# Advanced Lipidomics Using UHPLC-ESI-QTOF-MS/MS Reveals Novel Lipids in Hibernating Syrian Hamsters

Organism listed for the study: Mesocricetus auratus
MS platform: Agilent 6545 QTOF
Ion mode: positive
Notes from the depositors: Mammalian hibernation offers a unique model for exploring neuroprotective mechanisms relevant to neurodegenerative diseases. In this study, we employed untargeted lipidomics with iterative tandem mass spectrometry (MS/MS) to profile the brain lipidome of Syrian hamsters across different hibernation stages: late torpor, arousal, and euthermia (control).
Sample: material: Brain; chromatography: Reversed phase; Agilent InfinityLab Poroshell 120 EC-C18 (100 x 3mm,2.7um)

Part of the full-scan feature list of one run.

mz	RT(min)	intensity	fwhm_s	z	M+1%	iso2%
457.321	11.28	1.1e3	10	1	37	-
838.626	11.28	6.6e2	7	-	-	-
842.606	11.28	6.5e2	9	1	77	-
918.623	11.28	5.4e2	5	-	-	-
836.601	11.29	1.8e3	6	1	49	-
902.629	11.29	1.8e3	7	1	42	-
854.525	11.29	5.9e2	9	1	55	-
618.578	11.32	6.3e2	7	-	-	-
764.574	11.33	5.1e2	14	-	-	-
666.637	11.33	4.7e2	12	-	-	-
796.523	11.34	1.6e3	6	1	44	-
405.368	11.34	5.5e2	34	-	-	-
726.535	11.34	5.1e2	21	-	-	-
878.524	11.34	5.0e2	4	-	-	-
584.523	11.34	4.6e2	4	-	-	-
704.558	11.35	1.7e3	9	1	51	-
610.513	11.35	6.6e2	4	-	-	-
686.533	11.35	6.1e2	5	1	45	-
364.342	11.35	4.4e2	21	-	-	-
171.157	11.35	4.3e2	9	-	-	-
670.536	11.37	1.4e3	6	1	38	-
667.669	11.37	1.0e3	4	1	54	-
725.678	11.37	6.4e2	5	1	44	-
435.265	11.37	6.1e2	20	-	-	-
744.555	11.37	4.8e2	10	-	-	-
456.285	11.37	4.7e2	28	-	-	-
530.529	11.37	4.7e2	4	-	-	-
389.396	11.37	4.5e2	8	-	-	-
611.608	11.37	4.4e2	6	-	-	-
430.389	11.38	1.8e3	90	-	-	-
711.662	11.38	6.0e2	5	-	-	-
454.346	11.38	5.0e2	4	-	-	-
551.550	11.38	9.3e2	8	-	-	-
403.361	11.39	1.0e3	24	-	-	-
556.442	11.40	1.2e3	418	-	-	-
554.533	11.40	5.1e2	18	-	-	-
675.566	11.40	4.8e2	6	-	-	-
634.540	11.41	1.9e3	7	1	44	-
639.495	11.41	1.4e3	6	1	57	-
863.622	11.41	1.2e3	10	1	61	-
104.107	11.41	1.1e3	6	-	-	-
778.573	11.41	5.0e2	3	-	-	-
596.575	11.41	4.8e2	15	-	-	-
343.296	11.44	8.0e2	24	-	-	-
391.350	11.44	6.4e2	40	-	-	-
497.425	11.44	5.8e2	186	-	-	-
870.669	11.44	4.9e2	8	-	-	-
964.583	11.44	4.4e2	6	-	-	-
896.685	11.44	1.5e3	6	1	60	-
785.085	11.44	1.3e3	4	-	-	-
842.541	11.44	9.1e2	6	1	50	48
817.694	11.44	7.2e2	9	1	67	-
572.452	11.44	6.8e2	64	-	-	-
972.530	11.44	6.4e2	4	-	-	-
1525.195	11.44	5.9e2	3	-	-	-
948.588	11.44	5.0e2	11	1	69	-
930.541	11.44	4.3e2	5	-	-	-
869.561	11.45	1.6e3	11	-	-	-
609.592	11.45	6.7e2	8	-	-	-
540.447	11.47	1.3e3	140	-	-	-
902.629	11.47	6.0e2	8	-	-	-
636.590	11.47	4.5e2	4	-	-	-
798.092	11.48	1.4e3	6	-	-	-
860.616	11.48	6.8e2	6	1	59	-
928.646	11.48	5.8e2	3	-	-	-
506.392	11.48	5.3e2	36	-	-	-
862.620	11.48	1.5e3	5	-	-	-
452.394	11.48	1.5e3	96	-	-	-
1550.207	11.48	8.5e2	6	1	89	56
540.304	11.48	6.4e2	5	-	-	-
742.616	11.48	4.6e2	18	1	63	-
1609.233	11.48	4.2e2	4	1	83	-
594.351	11.50	7.2e2	4	-	-	-
770.569	11.52	1.6e3	8	1	53	-
898.697	11.52	7.7e2	6	-	-	-
792.560	11.52	6.2e2	10	1	71	-
1634.246	11.52	4.4e2	5	1	119	-
868.559	11.53	1.9e3	8	-	-	-
720.554	11.53	1.6e3	6	-	-	-
1566.223	11.53	1.0e3	6	1	114	-
862.700	11.53	6.6e2	8	-	-	-
908.593	11.53	5.9e2	6	-	-	-
904.574	11.53	5.7e2	6	-	-	-
998.546	11.53	5.4e2	8	1	81	-
850.594	11.53	5.3e2	8	-	-	-
427.389	11.53	4.5e2	10	-	-	-
854.638	11.55	1.1e3	5	-	-	-
918.599	11.55	1.0e3	7	1	48	-
870.560	11.55	7.7e2	13	1	55	-
990.598	11.55	7.6e2	7	1	66	-
610.541	11.55	6.6e2	14	1	46	-
956.556	11.55	6.3e2	8	1	47	-
974.604	11.55	5.1e2	9	1	97	-
852.588	11.58	1.2e3	9	1	57	-
628.356	11.58	5.9e2	11	-	-	-
615.487	11.58	5.8e2	54	-	-	-
840.571	11.60	1.6e3	14	-	-	-
612.591	11.60	1.3e3	7	-	-	-
676.634	11.60	1.2e3	6	-	-	-
878.633	11.60	7.0e2	10	-	-	-
737.619	11.60	5.9e2	8	-	-	-
555.533	11.62	9.1e2	4	-	-	-
641.544	11.62	7.8e2	32	-	-	-
285.335	11.62	5.7e2	17	-	-	-
415.274	11.62	5.5e2	10	-	-	-
421.362	11.62	5.5e2	44	-	-	-
389.396	11.62	4.8e2	23	-	-	-
794.567	11.65	2.0e3	6	1	49	-
716.558	11.65	1.8e3	7	1	49	-
423.337	11.65	1.8e3	13	-	-	-
371.317	11.65	1.6e3	39	-	-	-
394.352	11.65	1.4e3	109	-	-	-
912.716	11.65	1.2e3	4	-	-	-
816.551	11.65	1.1e3	6	-	-	-
408.368	11.65	9.8e2	67	-	-	-
385.378	11.65	8.1e2	80	-	-	-
738.541	11.65	7.2e2	14	-	-	-
862.554	11.65	6.8e2	17	1	72	-
445.381	11.65	5.9e2	78	-	-	-
598.577	11.65	5.9e2	7	-	-	-
493.419	11.65	4.6e2	21	-	-	-
403.233	11.65	4.3e2	15	-	-	-
391.284	11.67	2.0e3	53	1	31	14
754.575	11.67	1.9e3	8	1	65	-
449.338	11.67	1.5e3	29	1	34	-
149.023	11.67	1.3e3	70	-	-	-
369.384	11.67	1.3e3	54	1	29	-
916.646	11.67	1.3e3	6	-	-	-
457.321	11.67	1.2e3	13	1	24	-
429.290	11.67	1.1e3	15	-	-	-
824.607	11.67	8.3e2	17	-	-	-
419.315	11.67	8.2e2	27	-	-	-
439.382	11.67	8.0e2	88	-	-	-
741.643	11.67	6.9e2	13	-	-	-
884.685	11.67	6.3e2	7	-	-	-
888.568	11.67	6.2e2	14	1	68	-
601.473	11.67	5.0e2	72	-	-	-
728.591	11.67	5.0e2	11	-	-	-
340.393	11.69	8.3e2	62	-	-	-
841.576	11.69	7.6e2	15	-	-	-
571.461	11.69	6.7e2	57	-	-	-
388.317	11.69	5.4e2	55	-	-	-
128.954	11.69	4.8e2	7	-	-	-
131.162	11.69	4.8e2	22	-	-	-
827.674	11.72	2.0e3	10	-	-	-
444.379	11.72	1.8e3	66	-	-	-
627.492	11.72	1.2e3	18	-	-	-
840.649	11.72	1.1e3	10	1	51	-
628.498	11.72	9.8e2	47	1	41	-
465.361	11.72	7.4e2	71	-	-	-
585.479	11.72	6.2e2	39	-	-	-
725.605	11.72	5.9e2	38	-	-	-
453.398	11.72	5.4e2	90	-	-	-
429.375	11.72	5.3e2	48	-	-	-
606.458	11.72	5.2e2	25	-	-	-
477.368	11.72	4.8e2	20	-	-	-
327.381	11.72	4.8e2	24	-	-	-
699.552	11.72	4.6e2	18	-	-	-
632.581	11.72	4.4e2	8	-	-	-
580.566	11.74	1.6e3	8	-	-	-
213.009	11.74	8.8e2	13	-	-	-
568.552	11.74	6.5e2	7	-	-	-
372.320	11.74	4.8e2	40	-	-	-
541.451	11.74	4.8e2	84	-	-	-
312.363	11.74	4.7e2	42	-	-	-
369.428	11.76	1.6e3	43	-	-	-
496.421	11.76	1.3e3	358	-	-	-
860.663	11.76	1.3e3	7	-	-	-
483.410	11.76	8.6e2	72	-	-	-
798.601	11.76	5.1e2	8	-	-	-
241.039	11.76	4.8e2	7	-	-	-
419.352	11.79	1.8e3	6	-	-	-
241.004	11.79	1.4e3	17	-	-	-
770.642	11.79	9.6e2	13	-	-	-
584.473	11.79	8.4e2	91	-	-	-
242.284	11.79	5.0e2	45	-	-	-
704.559	11.81	1.9e3	4	-	-	-
447.346	11.81	9.2e2	28	1	44	-
425.366	11.81	6.1e2	161	-	-	-
586.464	11.81	4.6e2	13	-	-	-
637.587	11.81	4.4e2	7	-	-	-
854.718	11.83	1.6e3	11	1	56	-
833.612	11.83	1.3e3	4	-	-	-
605.456	11.83	1.2e3	25	-	-	-
728.597	11.83	1.1e3	15	1	49	-
527.435	11.83	7.9e2	107	-	-	-
557.447	11.83	5.6e2	103	-	-	-
667.603	11.83	5.1e2	18	-	-	-
564.430	11.83	5.0e2	14	-	-	-
672.527	11.83	4.9e2	65	-	-	-
785.659	11.86	2.0e3	6	-	-	-
830.684	11.86	1.9e3	7	-	-	-
512.415	11.86	1.6e3	418	-	-	-
755.618	11.86	1.6e3	21	-	-	-
741.600	11.86	1.3e3	15	1	60	-
881.565	11.86	1.2e3	30	1	80	-
771.644	11.86	8.7e2	18	-	-	-
869.684	11.86	7.1e2	6	-	-	-
494.566	11.86	6.8e2	23	-	-	-
714.587	11.86	6.5e2	37	-	-	-
